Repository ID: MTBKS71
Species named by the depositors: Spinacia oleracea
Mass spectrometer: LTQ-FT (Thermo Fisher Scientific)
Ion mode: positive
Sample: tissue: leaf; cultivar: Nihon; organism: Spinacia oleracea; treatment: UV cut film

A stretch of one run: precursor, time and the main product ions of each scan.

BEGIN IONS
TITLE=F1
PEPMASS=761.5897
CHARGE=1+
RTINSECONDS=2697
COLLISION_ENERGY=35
743.135 452
731.534 178
718.441 264
631.107 226
578.728 489
526.206 507
525.402 727
524.490 380
522.446 251
507.457 845
506.447 325
505.554 212
504.058 999
497.357 348
496.379 560
479.377 489
478.242 336
477.156 227
476.323 621
458.411 690
448.420 301
367.275 338
END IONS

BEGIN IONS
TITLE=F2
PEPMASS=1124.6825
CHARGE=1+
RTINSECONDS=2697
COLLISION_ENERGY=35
1107.667 23
1106.597 261
1105.599 155
1096.574 34
1095.611 23
1067.526 68
1066.570 999
1065.592 656
1062.726 22
1038.573 61
1037.560 31
995.525 79
994.508 63
864.457 33
863.540 28
END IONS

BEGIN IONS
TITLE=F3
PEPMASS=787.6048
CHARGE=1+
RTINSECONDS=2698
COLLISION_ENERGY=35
727.252 140
673.107 40
646.835 48
615.581 95
604.603 187
603.540 168
602.369 169
525.503 198
523.505 129
522.314 999
505.436 429
504.444 495
502.321 263
360.053 132
359.233 115
351.269 93
275.251 90
END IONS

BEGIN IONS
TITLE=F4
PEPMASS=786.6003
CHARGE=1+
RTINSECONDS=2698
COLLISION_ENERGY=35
768.380 223
644.489 218
590.235 60
526.307 38
523.272 50
522.244 252
505.219 92
504.300 999
503.207 82
502.517 111
271.166 22
END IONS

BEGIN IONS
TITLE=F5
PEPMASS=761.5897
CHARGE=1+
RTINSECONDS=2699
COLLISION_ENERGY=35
743.394 162
663.422 684
609.406 87
596.295 95
578.478 204
559.096 129
524.598 288
523.292 177
522.538 112
506.662 112
505.496 999
504.508 240
497.440 429
496.653 774
479.399 315
478.358 442
477.288 144
476.313 154
446.484 321
442.437 95
427.288 219
381.082 224
313.054 385
263.001 132
END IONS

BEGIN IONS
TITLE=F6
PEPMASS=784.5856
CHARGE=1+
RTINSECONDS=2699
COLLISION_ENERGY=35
765.531 39
741.284 22
725.323 124
724.388 80
696.244 71
686.490 58
685.469 41
643.524 999
628.308 41
607.352 22
601.637 60
600.624 116
575.266 37
523.430 22
522.308 205
521.398 48
519.513 144
516.151 22
504.292 353
502.344 274
485.340 68
446.039 67
443.422 34
432.519 89
387.471 50
374.651 27
369.321 182
350.109 37
291.355 53
261.222 34
END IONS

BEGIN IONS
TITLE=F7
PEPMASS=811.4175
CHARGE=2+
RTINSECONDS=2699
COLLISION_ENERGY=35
1223.476 43
1222.438 97
1221.547 103
1166.474 59
1165.521 204
1164.500 233
1067.288 29
1066.480 97
1065.458 71
995.254 41
994.346 48
793.496 116
789.015 29
788.099 173
780.021 24
737.924 44
736.967 999
736.220 482
728.129 58
727.502 74
722.960 210
722.293 70
681.399 46
680.463 761
679.730 327
666.473 211
665.813 120
538.210 21
456.036 28
308.195 48
END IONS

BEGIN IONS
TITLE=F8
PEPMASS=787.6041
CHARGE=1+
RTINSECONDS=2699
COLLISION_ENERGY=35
769.421 56
768.820 126
743.166 71
736.068 130
732.858 40
672.364 33
666.567 107
645.692 47
602.523 45
601.765 29
531.587 40
523.305 273
522.222 472
521.463 26
520.131 33
505.362 539
504.179 999
443.033 63
END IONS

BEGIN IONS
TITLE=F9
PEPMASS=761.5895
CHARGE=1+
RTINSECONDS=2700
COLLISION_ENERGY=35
743.544 112
627.375 140
619.284 350
606.466 171
597.338 702
595.248 220
525.430 385
524.300 696
507.128 363
505.484 276
504.713 999
501.115 112
496.488 341
478.457 218
477.760 491
475.993 829
424.289 266
418.206 258
END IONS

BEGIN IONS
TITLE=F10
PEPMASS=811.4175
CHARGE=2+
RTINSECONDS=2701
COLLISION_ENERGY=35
1223.461 24
1222.472 97
1221.436 75
1166.426 50
1165.467 148
1164.433 163
1066.398 61
1065.326 73
995.326 27
994.392 37
794.685 20
793.551 62
792.520 21
788.972 38
788.065 102
737.473 144
736.591 999
728.546 25
727.532 59
723.364 31
722.619 156
681.370 22
680.399 486
679.678 262
671.261 21
666.482 118
665.822 116
657.546 26
456.142 27
439.261 22
308.236 24
END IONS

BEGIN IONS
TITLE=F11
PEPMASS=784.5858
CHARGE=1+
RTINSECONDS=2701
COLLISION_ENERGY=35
767.143 186
765.328 39
748.274 89
741.220 74
727.807 36
725.184 296
724.485 350
704.959 98
672.629 84
671.342 71
643.964 223
643.335 999
641.833 149
628.890 33
601.514 67
599.536 50
522.277 461
520.242 354
518.568 81
504.221 368
502.441 188
478.399 53
447.900 57
387.175 328
368.372 81
333.415 128
END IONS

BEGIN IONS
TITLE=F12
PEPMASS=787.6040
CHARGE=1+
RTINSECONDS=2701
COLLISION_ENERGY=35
769.006 55
729.546 72
604.571 134
603.483 73
602.417 30
578.207 51
568.267 25
523.489 224
522.412 644
505.259 224
504.417 999
448.180 62
266.031 51
227.193 37
END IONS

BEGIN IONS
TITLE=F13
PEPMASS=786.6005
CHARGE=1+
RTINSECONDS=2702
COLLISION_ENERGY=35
767.441 104
731.270 63
726.535 78
688.759 137
645.599 104
644.400 105
603.317 94
602.372 86
553.638 59
532.180 60
525.393 47
522.517 251
520.386 29
505.174 33
504.430 999
447.946 46
388.375 42
END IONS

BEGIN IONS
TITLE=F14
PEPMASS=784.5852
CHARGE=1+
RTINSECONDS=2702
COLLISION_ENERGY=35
725.629 129
724.304 454
704.179 49
686.465 32
685.507 38
643.415 862
642.431 623
601.547 106
600.437 212
599.177 125
578.148 57
522.292 337
521.161 139
520.459 710
507.174 37
504.445 409
503.557 210
502.405 999
480.432 196
443.313 54
405.292 68
387.335 197
380.015 91
350.058 57
311.264 60
293.254 43
289.357 52
271.159 118
END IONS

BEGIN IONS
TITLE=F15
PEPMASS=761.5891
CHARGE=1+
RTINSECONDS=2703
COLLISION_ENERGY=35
743.307 147
687.558 90
663.070 353
645.306 74
620.509 452
605.385 362
578.116 128
576.449 299
575.710 82
527.142 105
525.750 112
525.083 999
522.790 151
507.603 160
505.380 886
504.276 686
497.585 330
496.513 728
493.813 231
479.386 380
467.509 121
445.482 82
426.423 404
417.073 186
411.477 105
384.224 74
339.256 66
331.366 74
284.278 144
281.061 58
258.106 230
END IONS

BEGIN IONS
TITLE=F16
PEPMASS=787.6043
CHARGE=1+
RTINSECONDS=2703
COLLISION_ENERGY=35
769.267 153
723.041 34
645.418 219
624.470 77
618.369 192
617.461 86
604.517 229
603.425 195
599.037 44
523.543 79
522.815 281
522.196 481
507.745 146
506.496 83
505.271 368
504.363 999
502.080 112
476.389 67
475.505 38
448.113 31
331.388 38
222.090 73
END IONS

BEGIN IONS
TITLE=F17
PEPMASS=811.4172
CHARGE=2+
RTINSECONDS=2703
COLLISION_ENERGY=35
1223.443 29
1222.447 92
1221.464 91
1166.442 38
1165.528 138
1164.481 170
1066.484 63
1065.407 69
995.438 30
994.340 41
793.909 44
793.076 63
789.015 22
788.081 114
737.446 146
736.597 999
728.410 22
727.764 39
723.523 49
722.645 158
680.992 125
680.107 673
671.583 22
666.945 46
666.051 197
456.185 20
439.267 20
308.241 36
END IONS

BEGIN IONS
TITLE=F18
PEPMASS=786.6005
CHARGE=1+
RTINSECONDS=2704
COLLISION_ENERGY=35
768.390 163
767.569 184
749.634 70
742.815 36
732.563 91
645.647 33
644.337 115
643.395 100
626.678 26
624.341 36
603.585 176
602.547 33
576.570 31
557.541 28
550.303 51
532.484 24
522.263 982
520.260 66
504.903 76
504.274 999
503.352 109
484.703 100
483.357 46
446.134 94
400.093 51
309.386 58
304.235 75
END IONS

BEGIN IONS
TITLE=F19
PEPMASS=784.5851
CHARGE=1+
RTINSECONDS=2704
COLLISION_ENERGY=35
766.623 124
765.375 47
761.659 69
760.076 39
740.333 53
725.199 47
724.514 124
723.845 451
674.344 38
672.208 36
671.350 30
670.418 32
653.876 93
643.313 999
642.347 378
641.376 64
611.345 135
601.527 237
600.227 103
577.964 69
575.534 41
574.495 56
522.399 85
521.340 90
520.418 257
504.330 301
502.302 539
500.221 72
472.135 32
417.306 47
407.255 63
387.216 301
343.708 29
331.066 36
318.993 107
317.279 47
END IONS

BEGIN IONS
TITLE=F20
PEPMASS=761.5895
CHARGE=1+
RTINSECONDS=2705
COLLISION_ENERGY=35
663.101 529
651.257 206
620.245 667
593.136 114
581.411 134
578.751 144
576.530 112
537.287 126
525.663 178
524.439 321
523.524 356
506.479 312
505.543 201
504.386 807
497.193 100
496.379 746
483.201 168
479.419 652
478.398 999
477.347 303
476.188 284
423.152 126
405.190 154
386.205 195
293.078 87
END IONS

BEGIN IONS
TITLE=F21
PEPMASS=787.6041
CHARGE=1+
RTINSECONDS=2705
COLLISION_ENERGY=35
770.383 85
711.605 63
688.629 28
667.825 97
666.898 29
657.174 40
645.332 143
644.466 56
633.195 95
603.468 108
537.254 56
524.143 33
523.456 112
522.445 741
505.356 253
504.400 999
503.178 90
485.290 40
478.344 47
445.120 33
316.313 56
END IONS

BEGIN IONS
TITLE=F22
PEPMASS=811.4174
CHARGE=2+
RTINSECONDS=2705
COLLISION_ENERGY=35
1223.491 24
1222.525 72
1221.475 116
1166.498 43
1165.446 143
1164.498 193
1066.429 39
1065.349 86
995.397 30
994.275 40
793.574 62
788.876 36
788.051 137
737.474 161
736.523 999
728.484 22
727.729 56
723.376 32
722.617 170
681.441 26
680.481 368
679.758 362
666.903 38
666.082 228
439.232 22
308.254 40
END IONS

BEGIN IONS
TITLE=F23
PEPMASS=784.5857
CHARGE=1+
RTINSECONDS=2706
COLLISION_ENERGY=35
766.543 92
760.140 83
752.002 74
741.233 73
724.163 761
723.222 42
685.826 83
672.646 170
671.289 98
643.317 611
642.303 692
601.583 712
600.471 171
592.523 43
564.508 58
528.291 209
522.502 269
521.072 78
520.329 526
519.387 91
518.399 88
506.388 138
504.393 999
502.423 690
476.050 53
445.372 98
414.275 254
387.362 879
359.193 167
319.182 58
275.163 79
228.866 143
END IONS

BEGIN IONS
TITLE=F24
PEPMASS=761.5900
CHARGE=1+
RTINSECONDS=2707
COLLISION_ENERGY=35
743.839 710
706.718 536
687.272 216
663.672 140
640.202 131
619.349 353
599.210 163
581.541 172
578.380 625
573.678 176
532.865 231
525.251 811
524.311 714
507.432 596
506.505 711
505.158 130
504.373 210
497.377 329
496.286 999
476.475 613
458.489 259
405.422 123
385.449 97
331.406 285
251.070 131
END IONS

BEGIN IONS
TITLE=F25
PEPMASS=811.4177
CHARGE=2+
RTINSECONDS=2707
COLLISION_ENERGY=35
1223.394 21
1222.462 93
1221.467 86
1166.594 41
1165.436 157
1164.424 161
1066.365 66
1065.385 69
995.425 25
994.336 49
793.965 37
793.106 95
788.834 31
788.073 121
737.463 167
736.544 999
728.477 20
727.677 31
723.485 40
722.616 154
680.876 138
680.023 627
671.165 21
666.042 200
439.141 25
308.202 25
END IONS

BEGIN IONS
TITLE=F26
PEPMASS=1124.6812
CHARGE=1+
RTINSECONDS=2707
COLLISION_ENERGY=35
1106.551 260
1105.555 222
1096.575 32
1095.599 31
1067.505 48
1066.578 990
1065.564 999
1061.714 22
1038.590 65
1037.581 58
995.548 77
994.538 96
949.659 22
948.616 24
898.540 21
864.561 31
863.408 41
END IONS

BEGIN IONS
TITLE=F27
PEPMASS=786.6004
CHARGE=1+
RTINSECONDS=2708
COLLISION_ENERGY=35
753.803 92
742.261 56
673.417 104
644.643 269
631.368 150
597.543 129
530.829 209
524.800 50
523.577 95
522.301 694
521.466 66
505.389 87
504.329 999
503.299 81
445.324 376
END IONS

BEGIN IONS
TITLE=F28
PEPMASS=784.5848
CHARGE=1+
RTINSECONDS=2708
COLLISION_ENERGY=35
766.633 89
741.594 138
731.195 83
725.246 127
724.255 171
671.242 57
643.406 999
642.731 453
641.587 56
611.262 176
601.265 499
578.560 67
522.036 150
521.252 79
519.985 571
504.324 717
502.306 922
499.712 83
387.393 301
END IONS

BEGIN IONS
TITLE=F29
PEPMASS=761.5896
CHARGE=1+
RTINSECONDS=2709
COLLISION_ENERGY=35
735.107 258
681.606 217
663.477 999
620.208 167
599.611 76
577.970 229
576.555 421
539.555 178
525.519 127
524.862 311
517.385 308
505.474 570
504.474 829
497.325 702
496.578 912
485.192 136
479.315 75
478.303 693
477.376 997
476.350 196
469.384 583
429.347 106
347.409 280
341.276 423
282.309 200
281.209 350
279.256 432
271.168 350
253.271 158
241.022 107
END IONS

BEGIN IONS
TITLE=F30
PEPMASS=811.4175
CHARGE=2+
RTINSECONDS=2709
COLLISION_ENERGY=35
1223.544 38
1222.531 109
1221.577 126
1166.473 49
1165.492 203
1164.472 212
1066.475 73
1065.346 69
995.381 42
994.357 47
793.764 44
793.033 47
788.540 131
787.732 77
780.248 32
737.396 252
736.630 999
735.971 35
728.676 24
727.685 69
723.413 50
722.676 213
680.910 148
680.051 696
671.058 20
666.524 165
665.749 128
439.222 28
308.248 31
END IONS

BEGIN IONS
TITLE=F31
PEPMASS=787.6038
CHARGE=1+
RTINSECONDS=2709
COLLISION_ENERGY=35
768.747 72
645.719 91
604.485 80
603.730 136
557.299 98
524.291 83
523.099 180
522.369 517
510.033 172
505.384 999
504.324 927
478.048 61
448.101 106
446.367 187
439.396 65
417.086 65
366.373 68
334.185 54
301.352 39
END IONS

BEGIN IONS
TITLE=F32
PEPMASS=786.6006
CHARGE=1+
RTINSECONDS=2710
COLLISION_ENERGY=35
768.110 107
737.627 183
674.707 124
645.237 155
601.560 111
550.503 83
530.923 101
523.136 75
522.353 787
521.153 197
504.443 999
474.826 75
388.018 101
350.386 104
269.048 89
END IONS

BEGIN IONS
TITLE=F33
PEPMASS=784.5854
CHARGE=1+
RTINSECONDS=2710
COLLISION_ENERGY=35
741.258 61
725.279 383
724.311 463
686.595 120
643.503 999
642.660 298
611.431 38
601.573 325
600.695 290
599.592 81
594.437 67
577.769 31
573.394 154
522.266 546
520.535 236
519.909 376
504.405 766
503.315 200
502.240 450
501.018 41
499.781 61
454.350 134
446.125 90
443.327 208
435.475 57
405.889 40
390.720 152
389.943 57
387.949 44
387.266 220
END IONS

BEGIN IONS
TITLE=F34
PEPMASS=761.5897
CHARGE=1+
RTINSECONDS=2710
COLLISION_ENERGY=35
743.475 304
694.752 438
686.917 416
681.614 90
663.663 392
620.420 365
607.161 496
600.234 122
578.316 386
575.528 197
506.716 940
505.497 659
504.342 340
497.127 999
496.299 194
479.269 471
478.376 759
477.156 284
476.340 519
375.043 110
329.231 291
303.314 474
267.062 721
END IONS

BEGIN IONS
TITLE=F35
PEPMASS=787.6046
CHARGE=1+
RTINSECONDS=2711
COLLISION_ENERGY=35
645.240 45
614.034 34
603.461 34
601.334 24
565.073 51
555.033 28
531.506 57
523.351 36
522.300 432
521.196 36
515.275 116
505.428 176
504.212 999
478.368 88
466.957 32
398.899 53
END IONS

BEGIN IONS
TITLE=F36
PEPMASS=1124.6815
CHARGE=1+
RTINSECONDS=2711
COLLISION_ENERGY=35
1106.551 250
1105.523 139
1096.503 29
1067.622 46
1066.543 999
1065.558 644
1038.588 59
1037.631 41
995.560 82
994.540 64
949.582 27
864.473 32
863.501 35
END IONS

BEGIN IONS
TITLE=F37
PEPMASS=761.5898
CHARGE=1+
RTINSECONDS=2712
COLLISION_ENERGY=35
744.329 209
663.535 112
620.408 489
619.489 538
578.397 558
577.076 71
573.516 244
571.598 78
565.577 93
543.419 92
525.235 58
524.403 462
507.447 78
505.504 596
504.407 364
497.366 254
496.327 600
479.195 350
478.263 999
477.290 607
467.439 147
455.145 92
446.392 154
431.453 407
422.227 140
419.347 99
391.033 99
329.409 132
319.295 358
312.170 99
END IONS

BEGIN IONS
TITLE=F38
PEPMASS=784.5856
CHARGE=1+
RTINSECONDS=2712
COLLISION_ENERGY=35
766.421 69
743.721 125
741.466 47
724.764 217
724.140 292
704.890 63
686.832 149
672.709 31
668.584 35
643.561 999
642.870 535
611.143 161
601.372 146
524.960 29
522.489 192
521.569 53
520.264 176
504.389 298
503.424 135
502.373 243
500.470 60
446.001 47
387.290 228
359.299 75
317.242 32
299.297 65
271.137 58
234.276 45
END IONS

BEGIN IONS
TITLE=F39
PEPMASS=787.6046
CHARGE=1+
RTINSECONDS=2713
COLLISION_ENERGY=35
770.153 29
645.882 29
604.185 43
603.454 97
602.524 47
537.496 23
529.467 37
523.197 48
522.281 272
506.496 23
505.445 300
504.293 999
494.291 43
478.463 36
469.344 24
468.147 41
449.026 31
347.086 48
END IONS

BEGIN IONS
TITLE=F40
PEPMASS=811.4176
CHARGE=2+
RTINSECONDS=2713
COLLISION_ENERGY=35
1223.480 46
1222.531 106
1221.450 172
1166.384 44
1165.396 233
1164.408 298
1136.444 43
1066.439 101
1065.389 160
995.398 40
994.400 66
794.452 28
793.509 145
792.688 48
788.514 199
787.811 93
737.910 60
736.927 999
736.269 789
727.974 105
727.222 30
723.499 64
722.627 282
681.402 32
680.451 613
679.701 540
671.989 32
671.175 32
666.893 86
666.063 343
555.289 25
538.400 30
439.149 32
421.281 32
396.210 26
308.272 51
END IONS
